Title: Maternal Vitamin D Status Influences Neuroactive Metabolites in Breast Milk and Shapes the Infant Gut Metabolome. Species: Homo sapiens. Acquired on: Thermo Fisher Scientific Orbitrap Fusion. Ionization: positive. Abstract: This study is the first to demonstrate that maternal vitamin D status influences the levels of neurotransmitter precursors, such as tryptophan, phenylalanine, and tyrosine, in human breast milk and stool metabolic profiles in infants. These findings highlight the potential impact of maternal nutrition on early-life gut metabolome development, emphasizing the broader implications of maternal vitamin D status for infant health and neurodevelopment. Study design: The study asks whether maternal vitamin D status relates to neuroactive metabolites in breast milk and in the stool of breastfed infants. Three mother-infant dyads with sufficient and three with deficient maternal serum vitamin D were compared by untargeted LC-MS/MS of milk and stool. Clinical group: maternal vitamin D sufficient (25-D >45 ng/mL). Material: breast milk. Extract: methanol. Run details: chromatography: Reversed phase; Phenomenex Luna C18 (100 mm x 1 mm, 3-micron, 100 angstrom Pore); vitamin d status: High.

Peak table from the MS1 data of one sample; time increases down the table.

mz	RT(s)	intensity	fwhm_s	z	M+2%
337.1573	1489	1.6e4	9	-	-
439.3528	1489	1.3e4	11	-	-
402.3576	1489	1.2e4	7	-	-
344.1521	1490	1.7e4	13	-	-
141.9586	1490	1.5e4	12	-	-
493.3859	1490	1.2e4	16	-	-
495.2999	1490	9.4e4	11	1	-
341.1283	1490	6.5e4	17	1	-
371.3448	1490	3.3e4	3	-	-
182.9852	1490	3.1e4	12	-	-
536.3263	1490	1.5e4	9	-	-
377.2890	1490	1.2e4	27	-	-
174.9567	1491	4.3e4	13	-	-
449.3597	1491	2.3e4	16	-	-
429.3683	1491	1.9e4	14	-	-
371.3995	1491	1.7e4	9	-	-
176.9522	1491	1.5e4	14	-	-
439.0825	1491	1.3e4	12	-	-
410.2746	1491	2.3e4	22	-	-
444.4042	1491	1.7e4	35	-	-
371.3366	1492	4.3e4	25	-	-
195.0877	1494	1.0e5	46	-	-
369.3126	1494	1.8e4	2	-	-
319.2243	1494	1.4e4	9	-	-
371.2267	1495	2.2e4	14	1	-
371.3992	1496	1.6e4	4	-	-
298.7052	1496	1.4e4	11	-	-
227.2005	1497	2.4e4	46	-	-
434.3007	1498	1.5e4	12	-	-
372.3038	1498	3.0e4	37	-	-
371.3652	1499	2.5e4	4	1	-
371.3487	1499	1.5e4	6	-	-
371.2891	1499	1.9e4	6	-	-
111.5220	1500	2.7e4	147	-	-
112.5197	1500	1.2e4	17	-	-
322.2951	1501	1.3e4	15	-	-
305.2686	1502	2.6e4	13	1	-
327.2507	1502	2.6e4	14	-	-
369.3189	1502	2.3e4	5	-	-
329.2022	1502	1.9e4	22	-	-
261.2424	1502	1.4e4	13	-	-
371.2671	1504	2.0e4	14	-	-
434.3008	1504	1.4e4	8	-	-
284.2665	1505	2.8e4	12	-	-
309.1863	1505	2.4e4	24	2	-
494.3725	1505	1.2e4	20	-	-
341.2663	1505	1.2e4	17	-	-
186.9563	1505	6.9e4	45	-	-
371.3486	1505	2.3e4	2	-	-
371.2836	1505	1.4e4	5	-	-
307.6914	1506	1.0e5	26	-	-
306.1898	1506	4.7e4	27	-	-
265.2525	1506	1.9e4	11	-	-
484.3296	1506	1.9e4	13	-	-
471.8303	1507	2.1e4	17	2	-
483.3269	1508	1.0e5	13	-	-
371.2627	1508	2.7e4	4	1	-
524.8709	1509	3.1e4	20	1	-
523.8721	1510	4.6e4	21	-	-
451.3170	1510	1.2e4	24	-	-
525.3727	1511	3.7e4	19	2	-
186.2216	1511	2.7e4	502	-	-
369.3191	1511	2.6e4	4	-	-
543.2850	1511	2.3e4	23	-	-
610.3630	1511	1.4e4	20	-	-
112.5197	1511	1.4e4	6	-	-
306.6909	1511	2.0e4	25	-	-
434.3008	1511	1.5e4	10	-	-
371.2861	1512	1.4e4	3	-	-
524.3713	1513	8.3e4	15	-	-
284.9108	1513	1.3e4	21	-	-
371.4012	1514	1.8e4	20	-	-
590.4254	1514	1.4e4	14	-	-
371.2307	1515	1.9e4	7	-	-
308.2153	1515	1.5e4	83	-	-
205.0978	1515	1.5e4	9	-	-
442.2937	1515	1.3e4	7	2	-
371.3446	1517	2.6e4	3	-	-
371.2606	1517	1.8e4	3	-	-
371.2868	1518	1.8e4	10	-	-
335.2580	1519	1.8e4	10	-	-
371.3404	1519	3.0e4	18	-	-
353.2686	1519	2.2e4	8	-	-
371.3625	1519	2.0e4	6	-	-
546.3993	1519	1.9e4	11	-	-
365.1059	1519	1.2e4	46	-	-
438.3005	1520	3.3e4	14	-	-
356.2209	1520	1.3e4	6	-	-
371.2640	1521	2.7e4	6	-	-
371.3539	1521	1.4e4	9	-	-
434.3000	1521	1.4e4	6	-	-
371.3676	1521	2.2e4	18	-	-
397.1906	1522	2.8e4	12	-	-
229.2162	1522	2.1e4	11	-	-
329.7144	1522	1.5e4	10	-	-
482.3351	1523	3.8e4	8	-	-
405.1778	1523	2.1e4	13	-	-
221.6182	1523	4.8e4	14	-	-
332.2105	1524	5.3e4	8	-	-
211.2056	1524	3.4e4	14	1	-
191.6169	1524	2.4e4	13	-	-
220.1163	1524	1.9e4	12	-	-
415.7874	1524	1.4e4	14	-	-
222.1143	1524	8.9e4	11	-	-
438.7970	1524	2.4e4	15	-	-
322.2265	1524	2.2e4	7	-	-
416.2861	1524	2.0e4	13	-	-
516.3662	1524	1.9e4	11	2	-
191.9963	1524	1.6e4	13	-	-
502.3731	1524	1.5e4	12	-	-
597.5262	1524	1.5e4	11	-	-
492.4257	1524	1.2e4	18	-	-
303.2529	1525	9.2e4	12	1	-
568.4080	1525	8.2e4	9	2	-
437.7991	1525	5.5e4	14	-	-
365.2447	1525	2.8e4	12	2	-
408.2995	1525	1.8e4	11	2	-
241.6298	1525	1.7e4	11	-	-
330.2127	1525	1.4e4	11	2	-
567.4085	1525	1.3e4	9	-	-
507.3284	1525	1.3e4	12	-	-
417.2860	1525	7.1e4	14	2	-
190.0009	1525	4.2e4	12	-	-
418.2838	1525	3.0e4	13	-	-
332.7121	1525	2.3e4	10	-	-
482.8367	1525	2.2e4	9	2	-
223.1130	1525	1.7e4	9	-	-
439.2983	1526	1.8e4	15	2	-
416.7873	1526	1.4e4	10	-	-
371.2880	1526	2.0e4	8	1	-
200.6033	1526	1.6e4	11	-	-
219.6179	1527	1.3e4	10	-	-
222.6159	1527	2.4e4	10	-	-
371.3623	1527	2.1e4	6	-	-
371.2274	1527	2.0e4	23	-	-
463.3026	1527	1.7e4	13	-	-
414.3210	1527	1.6e4	18	-	-
295.2267	1527	1.3e4	14	-	-
423.2738	1527	1.3e4	10	-	-
227.1278	1527	2.2e4	21	-	-
375.2503	1529	3.2e4	17	-	-
370.2950	1529	2.7e4	19	-	-
434.3007	1529	1.6e4	10	-	-
458.3473	1529	1.5e4	11	-	-
418.7851	1529	1.7e4	14	-	-
397.2948	1529	1.3e4	15	-	-
183.1016	1530	2.8e4	19	-	-
124.0870	1534	1.0e5	309	-	-
369.3194	1534	2.0e4	4	-	-
371.3699	1535	1.9e4	4	-	-
331.2243	1535	1.8e4	12	-	-
324.1467	1535	2.6e4	8	-	-
419.2763	1535	1.6e4	14	-	-
434.3002	1535	1.2e4	7	-	-
305.6913	1536	3.8e4	67	-	-
165.9829	1537	1.9e4	24	-	-
610.3629	1538	1.3e4	20	-	-
434.3006	1538	1.6e4	6	-	-
308.1928	1538	1.4e4	7	-	-
371.3519	1539	1.8e4	4	-	-
195.0877	1540	1.0e5	131	-	-
308.6891	1541	5.3e4	80	-	-
371.3615	1541	2.1e4	6	-	-
371.2303	1541	1.9e4	4	-	-
385.2942	1541	1.2e4	99	-	-
371.2864	1542	1.7e4	10	3	-
371.3484	1542	1.6e4	25	-	-
372.3037	1542	2.7e4	11	-	-
299.2580	1545	2.5e4	38	-	-
434.3001	1545	1.5e4	3	-	-
371.3011	1545	9.3e4	5	-	-
112.5196	1546	1.2e4	6	-	-
417.7871	1547	2.0e4	11	-	-
372.3027	1547	2.3e4	10	-	-
222.1143	1548	4.3e4	10	-	-
332.2106	1548	1.8e4	6	2	-
365.2448	1548	1.3e4	14	-	-
221.1166	1549	1.1e5	11	2	-
417.2860	1549	3.4e4	12	-	-
190.0009	1549	2.0e4	11	-	-
211.2056	1549	1.7e4	12	-	-
191.6169	1549	1.2e4	12	-	-
437.7991	1549	5.1e4	12	2	-
568.4080	1549	2.6e4	5	2	-
438.7970	1549	2.4e4	8	-	-
418.2840	1549	1.8e4	7	2	-
303.2529	1549	1.8e4	11	-	-
371.2319	1549	1.4e4	5	-	-
416.2862	1549	1.4e4	11	-	-
402.1694	1549	1.3e4	11	-	-
331.2129	1550	3.5e4	8	2	-
371.4015	1551	2.0e4	23	-	-
439.2984	1551	1.3e4	10	-	-
371.2781	1552	1.4e4	10	-	-
372.3036	1553	2.5e4	8	-	-
371.3629	1554	1.8e4	2	-	-
434.3001	1554	1.7e4	11	-	-
466.3288	1554	3.6e4	14	1	-
371.3011	1556	1.0e5	12	-	-
165.9829	1556	1.7e4	17	-	-
434.3008	1557	1.6e4	13	-	-
371.3654	1559	2.8e4	3	-	-
309.1863	1560	2.4e4	55	-	-
371.4029	1560	1.7e4	12	-	-
371.2869	1560	1.6e4	12	-	-
492.4257	1563	1.2e4	4	-	-
309.6877	1563	1.2e4	18	-	-
237.2213	1564	1.3e4	12	-	-
494.5653	1564	3.1e4	14	-	-
311.2579	1564	2.8e4	13	1	-
434.3008	1564	1.5e4	9	-	-
329.2686	1565	1.8e4	7	-	-
213.6111	1565	3.1e4	10	2	-
214.6089	1565	1.2e4	11	-	-
371.2887	1567	1.5e4	4	-	-
495.5687	1567	1.3e4	13	-	-
328.2046	1567	4.2e4	82	-	-
430.2937	1567	2.6e4	9	2	-
371.3450	1567	2.3e4	3	-	-
371.2314	1567	1.3e4	10	-	-
472.3319	1567	1.2e4	27	-	-
371.3658	1568	2.5e4	7	-	-
379.2381	1568	1.5e4	46	-	-
112.5197	1570	1.2e4	5	-	-
434.3007	1571	1.5e4	5	-	-
147.0652	1573	1.0e5	3	-	-
371.2602	1574	1.6e4	9	-	-
371.3009	1574	1.0e5	11	-	-
524.3733	1576	5.1e4	56	2	-
471.8305	1576	1.6e4	29	-	-
371.3680	1576	1.5e4	3	-	-
525.8710	1578	1.5e4	43	-	-
371.3987	1578	1.5e4	14	-	-
372.3030	1579	2.6e4	4	-	-
502.3602	1579	1.2e4	21	-	-
523.8721	1580	5.9e4	54	-	-
405.3212	1580	1.4e4	6	-	-
165.9829	1580	1.3e4	33	-	-
403.2323	1581	4.5e4	11	1	-
425.2142	1581	3.0e4	9	1	-
228.2322	1581	2.3e4	22	-	-
371.3601	1581	1.4e4	9	-	-
371.3005	1582	8.0e4	2	-	-
369.3189	1583	1.6e4	9	-	-
429.3181	1583	1.2e4	10	-	-
371.2785	1583	1.2e4	11	-	-
371.3530	1583	1.2e4	26	-	-
537.4119	1584	2.8e4	74	-	-
434.3010	1584	1.9e4	10	-	-
428.3546	1584	1.3e4	12	-	-
479.3398	1585	1.2e4	10	-	-
371.3007	1587	1.0e5	6	-	-
336.3260	1587	1.4e4	17	-	-
371.2923	1588	1.9e4	4	-	-
363.3107	1589	1.6e4	15	1	-
341.2665	1590	1.8e4	12	-	-
319.2843	1590	1.8e4	13	-	-
336.3106	1590	1.2e4	12	-	-
371.3007	1590	1.1e5	4	1	-
371.2644	1591	1.9e4	8	-	-
275.2580	1593	1.8e4	16	-	-
371.2584	1593	1.2e4	3	-	-
371.3009	1594	9.1e4	12	-	-
371.3650	1594	2.1e4	7	1	-
371.2275	1595	1.8e4	11	-	-
371.3444	1595	1.3e4	3	-	-
371.2619	1596	1.6e4	5	-	-
371.3691	1598	1.9e4	9	-	-
371.2299	1599	1.6e4	2	-	-
372.3038	1600	1.8e4	8	-	-
371.3290	1601	8.4e4	72	-	-
371.2637	1603	1.8e4	12	-	-
371.4003	1604	1.4e4	7	-	-
434.3010	1604	1.8e4	21	-	-
371.3641	1605	1.9e4	2	-	-
190.9573	1606	8.5e4	289	-	-
443.3015	1606	3.8e4	11	2	-
337.2737	1606	1.1e5	10	1	-
206.1057	1607	4.5e4	13	-	-
383.2438	1609	1.4e4	10	2	-
263.2369	1609	2.3e4	12	-	-
206.6073	1609	1.2e4	10	-	-
226.6189	1609	3.1e4	10	2	-
444.2995	1610	1.6e4	14	-	-
207.1034	1610	1.7e4	10	2	-
371.4016	1610	1.4e4	39	-	-
147.0652	1611	8.7e4	11	-	-
355.2842	1612	4.2e4	12	-	-
434.3007	1612	1.9e4	5	-	-
371.3010	1613	9.3e4	13	-	-
522.5966	1614	8.6e4	16	1	-
434.3003	1614	1.8e4	3	-	-
403.2478	1614	1.5e4	19	-	-
371.2308	1614	1.2e4	14	-	-
372.3039	1615	2.1e4	14	-	-
371.3665	1616	2.0e4	11	-	-
434.3009	1617	1.6e4	6	-	-
371.2600	1617	1.4e4	5	-	-
371.2661	1619	1.6e4	10	-	-
369.3184	1619	1.5e4	3	-	-
371.3008	1621	9.8e4	18	1	-
165.9829	1621	1.2e4	3	-	-
147.0652	1622	8.5e4	7	-	-
407.2786	1623	1.6e4	11	-	-
335.1515	1623	6.5e4	11	1	44
434.3009	1623	2.0e4	9	-	-
251.0468	1625	1.7e4	9	-	-
372.3035	1626	1.8e4	9	-	-
190.9573	1626	9.3e4	30	1	-
147.9311	1626	8.2e4	299	-	-
166.0975	1626	1.5e4	72	-	-
147.0652	1628	8.6e4	25	-	-
149.9308	1628	7.2e4	300	-	-
352.3211	1628	2.4e4	18	-	-
371.2882	1628	1.5e4	7	-	-
377.2657	1628	1.3e4	10	-	-
206.1057	1630	2.3e4	11	2	-
515.3548	1630	1.3e4	13	-	-
371.2655	1630	1.5e4	5	1	-
434.3008	1631	2.0e4	7	-	-
371.3603	1631	1.4e4	4	-	-
226.6189	1631	1.3e4	12	-	-
167.9413	1631	1.4e4	76	-	-
443.3014	1633	1.8e4	14	-	-
371.3008	1635	7.0e4	7	-	-
371.2890	1635	2.2e4	2	-	-
371.3444	1635	1.7e4	4	-	-
405.3211	1636	1.7e4	18	-	-
526.4309	1636	1.5e4	8	1	-
471.3288	1636	1.4e4	10	-	-
371.3693	1636	1.2e4	7	-	-
460.3888	1636	1.2e4	7	-	-
427.3029	1636	1.5e4	14	-	-
371.2271	1637	1.8e4	10	-	-
370.3137	1638	1.8e4	107	-	-
369.3187	1638	1.2e4	3	-	-
372.3040	1639	1.6e4	5	-	-
112.0180	1640	7.3e4	32	-	-
371.3669	1640	1.4e4	2	-	-
482.4045	1643	1.6e4	13	-	-
551.6312	1643	8.9e4	9	1	-
247.1665	1643	5.6e4	190	-	-
443.3340	1643	3.3e4	11	1	-
438.3785	1643	1.9e4	10	-	-
435.2949	1643	1.2e4	37	-	-
173.0784	1644	4.4e4	571	-	-
367.1892	1644	2.7e4	12	1	38
434.3008	1644	2.0e4	14	-	-
421.3520	1645	1.8e4	14	-	-
487.3602	1645	1.4e4	13	-	-
371.3007	1647	7.2e4	4	1	-
333.2999	1647	1.5e4	23	-	-
371.3444	1647	1.4e4	8	-	-
394.3525	1647	2.2e4	15	-	-
377.3256	1648	3.6e4	15	1	-
399.3079	1648	2.5e4	11	-	-
355.2820	1648	2.5e4	11	-	-
350.3266	1650	1.2e4	14	-	-
371.3007	1651	6.3e4	5	-	-
371.2646	1651	1.4e4	13	-	-
434.3009	1652	2.0e4	12	-	-
403.3419	1655	1.9e4	7	-	-
428.3547	1655	1.6e4	3	-	-
147.0651	1655	6.4e4	2	-	-
371.3405	1655	2.0e4	9	-	-
147.0652	1658	6.8e4	2	-	-
371.2629	1658	1.2e4	11	-	-
372.3039	1659	1.5e4	6	-	-
525.3717	1659	1.4e4	16	2	-
147.0652	1660	7.1e4	7	-	-
427.2451	1661	1.2e4	10	1	-
234.0972	1663	1.2e4	56	-	-
139.9879	1665	1.1e5	21	-	-
256.2635	1665	6.8e4	11	1	-
371.3008	1665	6.6e4	8	-	-
434.3010	1666	2.2e4	19	-	-
377.2354	1666	1.6e4	19	-	-
146.9803	1668	9.3e4	176	-	-
147.0651	1669	5.6e4	2	-	-
371.2907	1670	1.2e4	5	-	-
147.0652	1671	5.7e4	2	-	-
147.0652	1673	5.3e4	3	-	-
471.3679	1674	1.2e4	3	-	-
112.0180	1675	4.9e4	35	-	-
147.0651	1676	6.0e4	2	-	-
371.3015	1676	5.7e4	7	1	-
146.9803	1676	8.6e4	6	-	-
617.4799	1676	3.7e4	9	1	-
533.3867	1676	3.5e4	4	1	-
547.4384	1676	2.5e4	2	1	-
625.5571	1676	2.4e4	8	1	-
360.2421	1676	2.2e4	7	2	-
577.3945	1676	2.1e4	4	1	-
526.4461	1676	2.0e4	4	-	-
451.8150	1676	2.0e4	19	-	-
595.4053	1676	1.8e4	4	-	-
255.2319	1676	1.7e4	12	-	-
596.9407	1676	1.7e4	10	1	-
639.5551	1676	1.7e4	4	1	-
616.4671	1676	1.5e4	4	-	-
